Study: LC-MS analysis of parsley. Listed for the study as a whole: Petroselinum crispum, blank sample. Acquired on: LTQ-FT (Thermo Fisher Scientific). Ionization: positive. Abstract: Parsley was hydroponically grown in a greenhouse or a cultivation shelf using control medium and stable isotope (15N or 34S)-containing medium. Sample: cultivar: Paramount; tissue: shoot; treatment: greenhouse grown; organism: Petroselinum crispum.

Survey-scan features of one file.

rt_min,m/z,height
27.68,321.1667,3.1e4
27.71,239.0581,2.0e5
27.71,329.1587,4.3e4
27.71,352.1598,4.1e4
27.71,665.1756,4.0e4
27.71,477.1083,2.2e4
27.71,369.1850,1.9e4
27.76,404.2122,2.7e4
27.76,425.1417,2.3e4
27.76,906.2858,2.1e4
27.76,714.2571,1.7e4
27.81,414.1964,1.5e5
27.81,339.0911,2.7e4
27.81,370.1128,1.5e4
27.86,826.3394,2.2e4
27.86,397.1700,1.4e4
27.86,486.1646,1.1e4
27.90,198.1849,1.5e4
27.90,745.2884,1.2e4
27.94,603.2271,9.1e4
27.94,582.2955,7.8e4
27.94,305.1203,6.3e4
27.94,283.1384,6.1e4
27.94,314.1804,5.6e4
27.94,744.2949,3.5e4
27.94,438.1423,2.3e4
27.94,387.1393,2.0e4
27.98,321.0940,2.1e5
27.98,448.2171,8.9e4
27.98,334.1491,5.0e4
27.98,364.1956,2.0e4
27.98,279.1582,1.0e4
28.04,480.0716,1.2e4
28.10,427.1261,1.8e5
28.10,445.1364,1.1e5
28.10,378.1330,3.0e4
28.10,409.1148,2.4e4
28.10,398.2000,1.8e4
28.10,263.1122,1.6e4
28.10,498.0476,1.5e4
28.15,282.1543,1.2e5
28.15,483.0924,3.7e4
28.15,610.2167,3.6e4
28.15,458.1680,2.7e4
28.15,310.1853,1.8e4
28.15,505.1960,1.5e4
28.20,267.1435,9.1e4
28.20,284.1699,8.0e4
28.20,380.1464,5.2e4
28.27,588.1432,2.5e4
28.27,604.1403,2.4e4
28.27,354.1767,1.8e4
28.27,392.2872,1.5e4
28.33,367.1960,2.6e4
28.33,314.0865,2.0e4
28.33,382.1705,1.2e4
28.33,247.1286,1.1e4
28.33,312.1645,1.0e4
28.37,490.2140,2.1e4
28.42,330.9979,1.2e5
28.42,360.1496,9.3e4
28.42,380.1911,8.2e4
28.42,501.1623,4.4e4
28.42,407.9987,4.1e4
28.42,484.1445,3.7e4
28.42,460.2366,2.1e4
28.42,536.1973,2.0e4
28.42,483.1487,1.8e4
28.45,363.1645,1.5e5
28.45,414.1964,4.6e4
28.45,270.1543,2.4e4
28.45,384.2243,1.3e4
28.52,394.1705,7.0e4
28.52,238.0917,1.9e4
28.52,322.1122,1.8e4
28.52,325.1464,1.3e4
28.52,501.2191,1.0e4
28.57,473.1855,2.8e4
28.57,480.1714,2.2e4
28.57,531.2640,1.7e4
28.57,347.1696,1.4e4
28.57,302.0445,1.4e4
28.57,385.1713,1.2e4
28.68,614.2436,4.9e4
28.68,413.1443,1.8e4
28.68,398.2019,1.1e4
28.74,357.1750,1.3e5
28.74,379.1568,1.2e5
28.74,522.2532,2.7e4
28.74,361.1373,2.6e4
28.74,436.1804,2.3e4
28.74,195.1222,1.9e4
28.74,388.2159,1.7e4
28.79,432.2067,1.6e5
28.79,580.2552,3.7e4
28.79,342.1753,2.5e4
28.79,453.1364,2.2e4
28.79,588.1467,2.1e4
28.79,325.1495,1.8e4
28.84,512.2327,6.3e4
